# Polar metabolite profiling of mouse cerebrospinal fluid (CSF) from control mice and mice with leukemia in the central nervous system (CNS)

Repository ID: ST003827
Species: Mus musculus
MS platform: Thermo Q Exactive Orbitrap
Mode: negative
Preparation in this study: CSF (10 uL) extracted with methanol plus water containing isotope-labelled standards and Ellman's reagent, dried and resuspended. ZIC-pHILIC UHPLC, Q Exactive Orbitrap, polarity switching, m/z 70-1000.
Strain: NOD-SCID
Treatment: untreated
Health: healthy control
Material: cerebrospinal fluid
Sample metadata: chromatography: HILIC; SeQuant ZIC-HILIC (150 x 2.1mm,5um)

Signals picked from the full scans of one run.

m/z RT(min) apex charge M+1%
157.014 7.24 6.8e5 - -
343.034 7.24 6.7e5 - -
366.039 7.24 6.5e5 - -
321.083 7.24 6.5e5 - -
185.046 7.24 6.4e5 - -
220.083 7.24 6.3e5 - -
137.024 7.24 6.2e5 - -
345.084 7.24 6.2e5 - -
446.062 7.24 5.9e5 - -
268.046 7.24 5.3e5 - -
437.094 7.24 5.2e5 - -
493.101 7.24 5.2e5 - -
417.069 7.24 5.2e5 - -
355.976 7.24 5.2e5 - -
301.980 7.24 5.1e5 - -
333.084 7.24 5.1e5 - -
373.045 7.24 4.9e5 - -
441.070 7.24 4.8e5 - -
575.108 7.24 4.7e5 - -
419.065 7.26 3.0e6 - -
249.062 7.26 2.0e6 - -
522.959 7.26 1.1e6 - -
384.079 7.26 5.6e5 - -
477.053 7.26 5.2e5 - -
332.062 7.26 4.7e5 - -
359.063 7.27 4.0e6 - -
304.068 7.27 3.3e6 - -
377.054 7.27 3.1e6 - -
276.053 7.27 3.0e6 - -
149.046 7.27 2.8e6 - -
75.011 7.27 2.5e6 - -
381.970 7.27 2.4e6 - -
77.013 7.27 2.3e6 - -
247.046 7.27 2.2e6 - -
392.065 7.27 2.1e6 - -
72.993 7.27 2.0e6 - -
417.049 7.27 1.9e6 - -
361.059 7.27 1.7e6 - -
329.052 7.27 1.5e6 - -
433.066 7.27 1.4e6 - -
